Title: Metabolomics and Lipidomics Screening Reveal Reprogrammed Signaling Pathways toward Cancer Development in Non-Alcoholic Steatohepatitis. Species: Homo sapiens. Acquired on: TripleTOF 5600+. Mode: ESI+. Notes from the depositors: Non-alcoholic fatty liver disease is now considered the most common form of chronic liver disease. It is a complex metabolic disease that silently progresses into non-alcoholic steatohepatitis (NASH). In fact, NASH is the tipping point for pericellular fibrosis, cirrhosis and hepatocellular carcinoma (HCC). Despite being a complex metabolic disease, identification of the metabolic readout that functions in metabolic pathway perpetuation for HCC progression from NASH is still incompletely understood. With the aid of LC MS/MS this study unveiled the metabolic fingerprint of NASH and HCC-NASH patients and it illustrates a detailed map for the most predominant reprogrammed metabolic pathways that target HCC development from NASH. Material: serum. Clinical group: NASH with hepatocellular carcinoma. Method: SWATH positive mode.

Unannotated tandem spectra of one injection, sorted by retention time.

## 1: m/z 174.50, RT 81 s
60.055 12
70.065 100
80.947 97
82.943 39
84.079 18
90.975 29
110.071 21
116.070 31
130.093 23
170.093 13

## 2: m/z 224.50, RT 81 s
80.948 100
82.945 33
90.977 40
96.923 13
158.964 10
191.041 21
203.051 84
204.057 26
218.087 12
219.083 20

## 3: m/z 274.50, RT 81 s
80.947 100
82.945 31
90.977 15
96.922 11
104.107 19
203.053 27
206.894 14
216.923 18
219.084 13
221.019 62

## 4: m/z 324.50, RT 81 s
80.947 100
82.944 39
140.068 48
191.041 50
203.053 73
206.894 36
216.923 65
218.921 29
221.019 57
280.092 91

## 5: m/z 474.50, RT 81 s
80.948 27
191.042 37
206.895 39
208.892 31
216.924 100
218.921 37
226.954 35
254.827 24
256.823 40
280.095 30

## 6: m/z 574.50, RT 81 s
191.041 31
206.893 41
208.891 28
216.923 100
218.920 33
226.953 34
254.824 29
256.821 40
382.769 28
392.797 30

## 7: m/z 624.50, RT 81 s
191.042 37
206.896 37
216.924 100
218.922 35
226.953 43
254.826 42
256.823 53
258.820 29
382.770 33
392.799 32

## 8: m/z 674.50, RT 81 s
191.042 36
203.053 32
206.895 29
216.924 100
218.921 32
226.953 50
232.898 22
254.825 23
256.824 30
392.800 24

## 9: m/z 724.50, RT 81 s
191.042 25
203.054 35
216.924 100
218.921 30
226.953 54
232.899 25
382.770 23
392.797 28
702.650 26
704.651 24

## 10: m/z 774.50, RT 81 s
191.040 38
216.923 100
226.952 66
392.797 37
752.579 47
760.610 47
762.611 47
764.604 41
770.635 45
772.631 51

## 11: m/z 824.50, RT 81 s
216.922 100
226.952 66
802.499 70
808.532 68
810.534 71
812.531 72
814.523 59
818.559 72
820.559 68
822.560 60

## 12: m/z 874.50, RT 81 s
216.924 100
226.954 80
800.512 57
802.503 62
806.491 53
808.530 48
810.534 58
812.520 50
854.584 47
864.574 45

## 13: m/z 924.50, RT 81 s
216.923 100
226.953 80
790.475 88
792.472 89
798.501 90
800.504 99
802.504 88
810.535 80
812.533 79
906.581 86

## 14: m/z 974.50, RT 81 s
216.923 86
790.476 72
792.471 71
952.514 72
956.533 100
958.525 82
960.525 80
964.530 81
966.556 77
968.553 71

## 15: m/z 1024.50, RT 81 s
1002.469 73
1004.461 100
1006.473 85
1008.464 71
1010.474 72
1012.491 82
1014.498 97
1016.492 91
1020.476 80
1022.508 64

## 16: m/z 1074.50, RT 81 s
800.500 73
1054.414 94
1056.398 90
1060.420 92
1062.419 100
1064.418 90
1066.414 78
1068.406 77
1070.431 91
1072.442 85

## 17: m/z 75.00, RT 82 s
53.001 13
56.048 11
58.066 69
59.049 79
60.049 46
61.039 100
64.014 30
68.050 19
70.067 27
72.079 62

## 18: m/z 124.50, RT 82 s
58.066 88
59.074 31
64.017 16
70.067 13
80.948 100
82.945 36
84.046 17
90.977 24
96.079 69
118.087 92

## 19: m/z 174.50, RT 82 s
60.056 14
70.066 100
80.948 82
82.946 42
84.081 16
90.978 33
110.071 17
116.072 34
130.095 25
156.043 25

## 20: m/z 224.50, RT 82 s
80.947 100
82.944 31
90.976 37
96.921 11
158.963 9
191.041 16
203.051 76
204.055 24
218.088 8
219.083 13

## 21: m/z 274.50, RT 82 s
80.947 100
82.945 32
90.976 16
104.107 16
118.086 12
140.067 14
203.052 46
206.892 14
216.922 18
221.018 50

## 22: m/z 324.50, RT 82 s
80.948 77
82.946 36
90.977 22
140.069 100
191.042 33
203.054 63
206.895 26
216.924 49
221.020 28
280.095 42

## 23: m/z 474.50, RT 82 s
80.948 27
191.040 30
198.862 27
206.894 40
208.890 28
216.923 100
218.920 42
226.951 32
254.823 27
256.820 36

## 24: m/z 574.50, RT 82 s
191.042 31
206.895 39
208.892 27
216.923 100
218.921 33
226.954 35
254.826 29
256.823 38
264.855 24
392.798 27

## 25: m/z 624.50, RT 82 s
191.042 40
206.895 38
216.924 100
218.921 30
226.953 47
254.826 43
256.822 54
258.819 30
266.851 28
382.769 32

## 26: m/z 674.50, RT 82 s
191.042 40
203.054 28
206.895 28
216.923 100
218.921 39
226.953 49
232.898 25
254.826 30
256.823 33
392.797 27

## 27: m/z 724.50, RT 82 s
191.040 27
203.052 45
216.923 100
218.920 28
226.951 51
382.766 27
390.798 26
392.798 29
702.647 28
704.645 25

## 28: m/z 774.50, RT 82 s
203.054 51
216.925 100
218.922 36
226.953 63
392.798 38
752.575 38
760.610 47
762.605 48
770.635 46
772.636 42

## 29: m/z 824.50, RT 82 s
216.924 100
226.952 67
802.500 83
804.493 58
808.532 57
810.536 85
812.535 63
818.562 72
820.566 66
822.557 66

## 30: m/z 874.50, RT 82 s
216.923 100
226.952 84
760.606 47
800.505 63
802.496 68
808.522 54
810.529 66
812.519 48
854.572 47
856.588 47

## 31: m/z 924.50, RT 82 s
216.922 94
226.952 69
798.502 68
800.505 84
802.498 86
804.492 70
810.533 100
812.526 80
814.525 73
904.560 70

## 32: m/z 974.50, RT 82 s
216.923 100
780.444 75
792.461 82
828.548 79
954.533 90
956.535 100
958.532 91
962.518 77
964.528 91
966.554 76

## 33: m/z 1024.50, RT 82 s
1002.463 75
1004.454 84
1006.465 75
1010.442 67
1012.480 69
1014.478 82
1016.490 100
1018.476 79
1020.458 70
1022.513 84

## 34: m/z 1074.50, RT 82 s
1052.409 75
1054.415 70
1056.385 66
1058.398 60
1062.429 69
1064.427 100
1066.430 68
1068.425 67
1070.440 76
1072.445 76

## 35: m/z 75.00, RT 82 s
53.001 3
53.039 5
58.065 23
59.059 100
60.057 4
60.079 4
61.003 7
61.039 44
62.030 5
72.081 5

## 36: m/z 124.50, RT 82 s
58.065 98
59.073 44
60.081 16
80.948 60
82.945 18
84.045 11
90.977 10
96.079 51
104.107 24
118.087 100

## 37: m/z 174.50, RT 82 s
70.064 95
80.946 100
82.944 38
84.080 15
90.975 31
110.070 17
116.069 27
130.091 23
140.068 28
156.043 36

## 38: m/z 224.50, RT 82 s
80.948 100
82.945 36
90.977 39
96.922 13
140.067 12
158.963 9
191.040 21
203.051 92
204.056 30
205.056 8

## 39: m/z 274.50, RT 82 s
80.947 100
82.945 33
90.976 18
104.992 15
118.087 15
140.069 51
203.053 68
206.895 17
216.923 21
221.019 37

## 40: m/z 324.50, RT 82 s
80.948 74
82.945 32
90.977 21
140.069 100
191.041 34
203.054 78
206.894 27
216.924 51
218.920 21
280.094 22

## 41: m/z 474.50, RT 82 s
80.948 27
191.042 36
198.863 25
206.894 40
208.891 30
216.923 100
218.920 43
226.952 36
254.826 25
256.823 37

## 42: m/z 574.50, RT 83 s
191.042 37
206.895 42
208.892 26
216.924 100
218.920 35
226.954 38
254.825 33
256.822 43
266.852 25
392.798 26

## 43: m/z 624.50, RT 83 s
191.043 42
206.895 37
216.924 100
218.921 34
226.953 45
254.826 52
256.823 57
264.856 31
382.770 38
392.797 31

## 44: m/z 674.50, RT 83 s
191.041 44
203.053 71
206.895 35
216.923 100
218.920 41
226.950 56
232.897 28
254.824 35
256.820 39
392.795 27

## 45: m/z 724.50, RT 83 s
191.041 36
203.052 54
216.923 100
218.920 37
226.952 52
392.796 33
702.645 30
704.646 30
712.681 30
714.670 29

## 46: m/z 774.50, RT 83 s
191.041 35
216.924 100
218.921 33
226.953 64
392.797 41
752.573 34
760.606 41
762.603 47
770.636 48
772.628 45

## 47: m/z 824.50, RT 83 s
216.925 100
226.953 60
802.502 74
804.495 54
806.504 51
808.540 52
810.536 69
812.532 73
820.570 71
822.563 55

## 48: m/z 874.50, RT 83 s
216.924 100
226.953 63
798.502 64
800.504 61
802.503 73
804.497 56
808.536 78
810.536 77
812.532 67
860.615 59

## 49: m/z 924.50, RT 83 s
216.922 100
796.461 74
800.508 89
802.500 77
808.526 81
810.536 89
812.534 81
904.553 75
906.600 88
908.609 91

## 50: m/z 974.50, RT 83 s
216.922 81
782.441 60
792.469 70
954.532 100
956.536 83
958.522 70
962.518 65
964.547 80
966.559 76
968.535 69

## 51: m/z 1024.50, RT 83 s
782.440 64
1004.455 85
1006.454 93
1008.445 74
1012.475 100
1014.487 85
1016.480 77
1020.467 77
1022.509 82
1024.497 88

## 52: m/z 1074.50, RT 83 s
800.513 61
802.502 75
808.494 77
812.527 68
1054.416 88
1062.426 89
1064.421 100
1066.415 74
1070.428 82
1072.453 74

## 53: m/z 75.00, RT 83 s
58.065 3
59.061 100
60.064 6
60.078 2
61.040 23
64.019 3
65.038 2
67.020 1
70.069 2
72.082 1

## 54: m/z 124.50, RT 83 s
58.065 83
59.072 49
60.080 19
80.947 37
82.944 13
84.044 10
96.077 29
104.106 24
118.085 100
119.087 13

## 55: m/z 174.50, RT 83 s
70.066 67
80.948 100
82.945 46
90.977 36
110.072 19
116.072 22
118.087 77
130.096 14
140.070 20
156.042 22

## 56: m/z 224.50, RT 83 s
80.948 94
82.945 31
90.977 43
96.922 13
140.068 14
158.964 10
191.040 23
203.052 100
204.057 31
205.059 10

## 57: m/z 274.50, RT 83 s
80.948 100
82.946 30
90.978 14
104.994 11
140.070 47
203.054 62
204.058 11
206.896 13
216.924 17
221.021 14

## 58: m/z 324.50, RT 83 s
80.947 92
82.945 36
90.976 23
140.069 80
191.042 47
203.053 100
206.894 34
208.892 21
216.924 62
218.920 26

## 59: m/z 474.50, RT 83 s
80.948 27
191.041 39
198.863 26
206.895 37
208.892 26
216.924 100
218.921 37
226.953 34
254.825 25
256.822 35

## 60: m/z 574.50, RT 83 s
191.042 41
206.895 46
208.891 32
216.923 100
218.921 35
226.952 35
254.825 38
256.821 45
382.769 28
392.797 29

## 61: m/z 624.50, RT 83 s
191.042 50
206.894 36
216.923 100
218.920 35
226.952 51
254.824 44
256.819 56
258.819 32
266.850 28
382.770 32

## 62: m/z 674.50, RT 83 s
191.042 44
203.053 40
206.896 28
216.924 100
218.921 31
226.952 48
254.825 29
256.823 39
400.831 29
402.826 26

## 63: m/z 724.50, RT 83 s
191.042 40
203.054 53
216.924 100
218.921 37
226.953 56
232.898 27
392.799 28
702.648 26
712.673 26
714.674 30

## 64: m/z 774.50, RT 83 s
191.042 39
203.055 63
216.925 100
226.954 63
392.798 42
752.583 40
760.613 52
762.609 58
770.637 40
772.638 45

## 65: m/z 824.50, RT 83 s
216.924 100
226.953 67
802.502 73
804.495 55
808.539 66
810.540 75
812.528 66
818.568 70
820.565 76
822.562 61

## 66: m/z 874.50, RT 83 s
216.924 100
226.953 78
762.608 50
790.479 52
792.472 53
798.497 55
800.506 70
802.504 64
810.534 90
812.527 61

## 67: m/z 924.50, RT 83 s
216.925 100
226.953 79
790.474 86
794.462 79
800.503 83
802.501 89
804.496 79
810.532 93
812.537 86
904.595 73

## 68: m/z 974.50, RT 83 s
216.924 73
782.443 75
800.504 67
954.524 72
956.539 88
958.532 76
960.512 69
964.545 100
966.563 81
968.550 68

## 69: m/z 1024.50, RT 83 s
1002.465 78
1004.477 97
1006.457 85
1008.458 71
1010.471 78
1012.486 85
1014.505 83
1016.492 93
1022.520 87
1024.509 100

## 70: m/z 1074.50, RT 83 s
810.529 58
1054.412 71
1056.405 70
1060.405 54
1062.421 74
1064.438 69
1066.412 69
1068.427 68
1070.433 79
1072.440 100

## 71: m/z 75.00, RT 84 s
53.002 1
56.050 2
58.065 5
58.880 1
59.061 100
60.062 9
61.040 23
62.022 2
63.021 2
64.017 2

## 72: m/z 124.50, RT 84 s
58.065 90
59.071 57
60.080 19
80.947 34
82.943 10
84.044 9
96.077 27
104.106 31
118.085 100
119.089 17

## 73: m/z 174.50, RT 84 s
59.071 10
70.064 38
80.947 57
82.944 24
90.976 21
110.070 10
116.070 11
118.086 100
140.068 14
156.042 11

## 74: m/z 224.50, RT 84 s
80.947 94
82.945 33
90.977 40
96.922 12
140.069 10
158.966 11
191.042 22
203.053 100
204.058 28
205.061 9

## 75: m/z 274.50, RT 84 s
80.948 100
82.945 33
90.978 19
104.993 14
140.069 75
203.053 81
204.058 16
206.895 17
216.923 22
257.149 15

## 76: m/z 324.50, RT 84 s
80.947 91
82.944 37
90.976 24
140.068 62
191.040 45
203.053 100
206.895 29
208.890 20
216.923 57
218.920 24

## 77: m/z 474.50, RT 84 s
80.948 26
191.041 39
196.866 24
206.895 39
208.892 26
216.923 100
218.921 40
226.952 37
254.825 26
256.822 35

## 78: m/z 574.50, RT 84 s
191.041 49
206.893 45
208.892 31
216.923 100
218.921 39
226.952 36
254.824 34
256.820 47
264.852 28
392.796 29

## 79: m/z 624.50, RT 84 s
191.040 51
203.052 36
206.893 34
216.923 100
218.919 35
226.952 52
254.823 43
256.820 61
382.768 32
392.797 30

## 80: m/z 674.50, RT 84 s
191.041 51
203.053 50
206.895 28
216.923 100
218.921 32
226.952 47
232.897 26
254.825 27
256.822 37
402.825 25

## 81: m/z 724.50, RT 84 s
191.043 35
203.055 60
216.924 100
218.922 30
226.954 52
392.799 31
402.827 25
702.653 28
704.646 27
714.674 25

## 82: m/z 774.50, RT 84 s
191.042 45
203.055 45
216.924 100
226.954 61
752.575 42
760.610 43
762.604 46
768.630 40
770.631 53
772.631 45

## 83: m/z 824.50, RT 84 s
203.053 59
216.923 100
226.951 65
808.523 54
810.529 61
812.522 54
814.511 54
816.502 54
818.556 68
820.557 60

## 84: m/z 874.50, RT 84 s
203.052 67
216.923 100
226.951 74
798.492 68
800.501 74
802.496 93
808.526 67
810.535 93
812.525 70
854.590 63

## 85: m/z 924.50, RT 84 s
216.923 90
792.474 81
800.502 81
802.495 80
806.488 75
808.519 73
810.528 84
812.525 88
906.594 100
908.586 90

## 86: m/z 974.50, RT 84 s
782.446 80
790.471 79
792.473 84
952.512 81
954.547 97
956.536 100
958.534 76
960.512 79
964.549 84
966.556 99

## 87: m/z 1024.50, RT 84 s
1002.460 74
1004.470 83
1006.471 82
1008.455 74
1010.452 79
1014.497 94
1016.489 79
1018.475 88
1020.461 73
1022.512 100

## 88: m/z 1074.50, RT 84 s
800.498 80
810.527 84
812.521 74
1054.389 82
1060.415 75
1062.424 95
1064.411 100
1068.428 78
1070.447 85
1072.436 96

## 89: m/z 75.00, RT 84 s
58.063 3
58.879 4
59.059 100
59.510 1
60.061 13
61.038 32
62.039 1

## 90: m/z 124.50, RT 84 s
58.064 100
59.071 52
60.079 21
80.946 22
82.943 9
84.043 8
96.077 20
104.105 26
118.084 80
119.088 17

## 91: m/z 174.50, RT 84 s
58.065 7
59.070 10
70.064 25
80.946 37
82.943 15
90.975 15
110.070 8
118.086 100
119.089 11
140.067 8

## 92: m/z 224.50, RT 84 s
80.948 89
82.945 32
90.977 38
96.922 11
104.993 13
158.963 11
191.041 24
203.052 100
204.056 30
205.058 11

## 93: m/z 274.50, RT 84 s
80.947 98
82.945 42
90.976 23
96.922 16
104.992 20
140.069 78
203.053 100
204.056 18
206.894 18
216.922 25

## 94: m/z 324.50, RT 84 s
80.948 80
82.945 36
90.977 27
140.068 45
191.041 44
203.053 100
206.894 29
208.891 17
216.923 53
218.921 23

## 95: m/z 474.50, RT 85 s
80.947 29
191.040 41
198.861 28
206.893 37
208.890 28
216.922 100
218.920 40
226.951 36
254.823 29
256.820 40

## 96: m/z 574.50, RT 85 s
191.040 44
206.893 43
208.890 29
216.922 100
218.919 32
226.951 30
254.822 36
256.819 46
264.850 27
266.847 26

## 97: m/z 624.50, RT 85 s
191.040 57
206.894 37
216.922 100
218.920 40
226.951 52
254.824 47
256.819 65
258.817 34
382.767 36
392.796 32

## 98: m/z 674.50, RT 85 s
191.041 50
203.053 48
216.923 100
218.920 32
226.952 47
254.823 28
256.820 37
392.796 27
402.823 28
654.721 24

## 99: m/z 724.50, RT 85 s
191.042 37
203.053 98
216.923 100
218.920 35
219.028 25
226.951 51
392.797 25
400.829 28
402.823 25
712.672 29

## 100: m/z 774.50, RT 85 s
191.039 50
203.052 83
216.921 100
226.950 59
392.795 41
754.563 35
760.604 35
762.598 49
770.632 48
772.629 43
